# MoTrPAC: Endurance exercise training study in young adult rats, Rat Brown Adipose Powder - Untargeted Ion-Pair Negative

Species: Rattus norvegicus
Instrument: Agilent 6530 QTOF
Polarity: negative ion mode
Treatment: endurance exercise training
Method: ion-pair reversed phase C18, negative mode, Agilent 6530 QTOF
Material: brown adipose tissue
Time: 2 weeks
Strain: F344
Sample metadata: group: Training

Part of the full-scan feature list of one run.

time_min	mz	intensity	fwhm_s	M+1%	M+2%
4.74	164.072	1.8e4	6	14	-
5.02	547.121	6.6e4	11	19	6
5.02	487.100	5.6e4	10	20	4
5.02	605.036	1.7e4	11	33	13
5.02	428.027	1.5e4	11	21	-
5.02	569.104	1.3e4	10	20	-
5.19	217.003	1.4e4	70	-	-
5.20	425.081	3.5e4	8	26	13
5.34	445.054	1.2e5	9	15	4
5.34	467.036	1.3e4	8	16	-
5.37	679.193	1.3e4	7	36	-
5.40	291.989	1.4e4	90	-	-
5.42	333.060	6.3e4	6	12	4
5.59	273.038	1.4e5	6	7	2
5.59	547.084	8.9e4	4	14	4
5.59	372.964	3.3e4	6	24	-
5.59	569.065	1.9e4	6	12	-
5.59	843.110	1.5e4	4	28	-
5.59	355.041	1.3e4	6	13	-
5.64	158.939	1.5e4	17	-	-
5.70	435.959	2.7e4	7	19	5
5.72	173.010	7.1e4	6	9	-
5.72	142.999	3.1e4	6	-	-
5.72	347.026	2.0e4	6	17	-
5.74	440.106	1.1e5	5	18	-
5.74	266.090	4.2e4	5	14	-
5.74	511.028	3.3e4	6	28	-
5.74	533.186	2.0e4	5	23	-
5.74	129.020	1.9e4	7	-	-
5.74	493.018	1.7e4	6	24	10
5.75	134.047	1.1e5	5	9	-
5.75	326.111	7.9e4	6	13	-
5.75	439.044	2.7e4	6	19	5
5.75	116.929	2.3e4	17	-	-
5.75	586.098	2.0e4	5	33	-
5.77	382.031	1.3e4	8	18	41
5.85	59.015	2.2e4	5	-	-
5.87	310.204	1.9e4	5	16	-
5.92	245.045	1.1e5	5	7	2
5.92	191.021	3.3e4	8	8	-
5.92	465.970	1.8e4	4	29	-
5.92	209.032	1.7e4	8	-	-
5.92	308.101	1.3e4	5	14	-
5.92	447.960	1.2e4	4	-	-
5.94	639.767	3.7e4	4	-	-
5.94	298.026	3.0e4	5	12	7
5.94	541.790	2.3e4	4	-	-
5.94	147.031	1.7e4	8	6	-
5.94	443.814	1.6e4	3	20	-
5.94	582.070	1.3e4	4	20	-
5.95	194.948	1.1e5	6	-	-
5.95	96.971	9.0e4	6	-	-
5.95	176.937	4.7e4	6	-	-
5.95	488.879	1.3e4	8	-	-
5.97	292.925	4.2e4	7	-	-
5.97	78.961	2.7e4	7	-	-
5.97	390.901	2.1e4	7	-	-
5.99	412.883	2.5e4	6	-	-
5.99	526.825	1.7e4	9	-	-
5.99	624.802	1.7e4	7	-	-
6.00	314.906	2.5e4	9	-	-
6.00	532.841	1.9e4	7	-	-
6.00	744.760	1.7e4	6	-	-
6.00	630.818	1.7e4	6	-	-
6.00	216.929	1.3e4	8	-	-
6.05	134.895	1.5e5	15	-	-
6.07	136.892	5.5e4	15	-	-
6.07	135.895	1.8e4	15	-	-
6.27	1039.112	2.7e4	5	28	11
6.29	519.053	1.5e6	6	13	4
6.29	259.023	2.7e5	6	7	2
6.29	779.082	2.1e5	5	22	7
6.29	801.064	1.1e5	6	22	8
6.29	1061.093	1.1e5	6	29	11
6.29	96.970	3.0e4	6	-	-
6.29	356.999	2.8e4	7	9	7
6.29	1077.060	1.6e4	6	30	13
6.30	541.034	4.7e4	6	15	6
6.30	1083.075	1.9e4	6	32	12
6.30	639.011	1.5e4	9	-	-
6.30	817.031	1.5e4	6	26	10
6.47	371.036	3.3e4	12	12	4
6.50	89.025	1.5e4	11	6	-
6.54	116.929	1.4e4	15	-	-
6.54	217.003	1.2e4	15	-	-
6.57	489.042	1.5e4	7	14	-
6.57	289.033	1.3e4	7	-	-
6.59	549.063	3.0e4	5	18	6
6.60	519.053	3.4e5	5	14	5
6.60	541.034	7.2e4	7	15	6
6.60	525.073	5.6e4	5	9	-
6.60	356.998	1.9e4	9	10	-
6.60	378.981	1.6e4	12	9	-
6.60	1083.075	1.5e4	5	24	17
6.60	1061.092	1.4e4	5	31	-
6.60	281.005	1.3e4	8	-	-
6.62	259.023	1.4e5	13	7	-
6.62	801.064	4.0e4	6	21	9
6.62	96.970	2.8e4	9	-	-
6.62	823.045	2.0e4	6	22	12
6.62	639.010	1.4e4	8	19	13
6.63	358.947	3.2e4	9	22	8
6.63	341.025	1.5e4	14	-	-
6.65	485.094	2.4e4	6	21	31
6.65	509.084	2.1e4	5	19	9
6.67	203.083	4.6e4	5	12	18
6.67	361.071	1.3e4	5	-	-
6.72	453.019	3.2e4	5	11	6
6.72	713.048	1.9e4	5	18	-
6.72	462.978	1.3e4	9	-	-
6.73	431.037	2.1e5	6	11	4
6.73	625.032	4.6e4	6	16	8
6.73	819.028	1.4e4	9	16	10
6.73	885.061	1.3e4	5	24	-
6.75	797.045	4.3e4	5	18	8
6.75	991.040	2.3e4	5	22	-
6.75	440.989	1.4e4	7	13	-
6.75	985.023	1.2e4	5	20	11
6.77	343.021	1.3e6	5	7	3
6.77	171.007	5.8e5	6	4	1
6.77	537.016	1.4e5	6	10	5
6.77	709.029	1.0e5	6	14	6
6.77	365.002	8.1e4	9	9	4
6.77	78.960	7.5e4	7	-	-
6.77	515.034	6.8e4	5	13	4
6.77	903.024	4.0e4	6	18	8
6.77	897.007	2.3e4	6	19	-
6.77	1091.003	2.1e4	6	36	19
6.77	731.011	1.9e4	7	18	9
6.77	1069.019	1.9e4	4	21	12
6.77	270.932	1.7e4	14	16	-
6.77	552.983	1.6e4	8	15	9
6.77	1075.038	1.5e4	6	23	15
6.77	724.996	1.4e4	8	17	11
6.77	1097.019	1.3e4	6	28	10
6.82	330.974	1.6e4	6	12	52
6.83	297.036	5.2e4	6	8	-
6.83	103.041	2.7e4	5	-	-
6.83	417.048	1.7e4	5	14	-
6.85	229.069	1.5e4	5	-	-
6.85	423.064	1.4e4	5	-	-
6.85	263.007	1.3e4	5	-	-
6.87	672.085	3.2e4	5	44	17
6.88	478.090	2.5e5	7	18	7
6.88	500.072	6.7e4	7	18	9
6.88	448.071	1.5e4	5	-	-
6.88	516.039	1.3e4	8	-	-
6.90	306.077	1.1e6	6	13	6
6.90	635.142	2.0e5	5	28	13
6.90	613.160	1.5e5	5	25	14
6.90	807.155	5.2e4	6	29	15
6.90	272.089	3.3e4	7	12	-
6.90	566.105	3.1e4	6	20	8
6.90	386.003	2.3e4	5	-	-
6.90	80.917	2.2e4	5	-	-
6.90	388.001	2.1e4	5	-	-
6.90	964.206	1.9e4	5	41	25
6.90	829.136	1.9e4	6	26	19
6.90	78.919	1.8e4	4	-	-
6.90	823.121	1.5e4	6	29	19
6.90	958.190	1.4e4	5	42	25
6.90	522.054	1.2e4	9	17	-
6.92	980.016	3.2e5	4	23	5
6.92	473.101	9.0e4	5	19	12
6.92	328.058	8.9e4	8	13	7
6.92	982.991	5.6e4	3	-	-
6.92	406.002	4.3e4	6	23	15
6.92	404.047	3.2e4	7	13	-
6.92	651.108	3.1e4	5	24	-
6.92	1001.919	3.1e4	4	-	-
6.92	999.921	3.0e4	4	-	-
6.92	1051.947	2.7e4	4	-	-
6.92	1087.020	2.7e4	4	-	-
6.92	657.123	2.4e4	5	25	16
6.92	955.972	2.3e4	4	-	-
6.92	607.132	2.2e4	6	23	10
6.92	325.990	2.1e4	7	24	11
6.92	730.112	2.0e4	6	34	18
6.92	1037.930	1.8e4	4	-	-
6.93	166.018	6.1e4	6	7	-
6.93	426.033	1.7e4	7	17	-
6.93	495.083	1.4e4	6	23	-
6.93	300.048	1.4e4	13	-	-
6.97	366.026	2.1e4	8	14	9
6.98	288.120	1.7e4	6	13	-
7.08	116.929	1.7e4	12	-	-
7.12	217.003	2.5e4	14	-	-
7.12	130.944	1.5e4	12	16	-
7.12	141.017	1.4e4	10	-	-
7.12	422.999	1.3e4	8	-	-
7.13	299.006	1.4e4	12	-	-
7.13	146.966	1.3e4	8	-	-
7.17	644.038	1.3e4	4	-	-
7.18	834.115	2.9e4	10	28	9
7.18	761.080	1.9e4	11	-	-
7.18	612.069	1.4e4	10	42	-
7.20	932.633	2.2e4	7	75	-
7.20	601.078	2.0e4	9	53	-
7.22	662.103	1.5e6	8	24	5
7.22	540.055	7.3e5	9	21	4
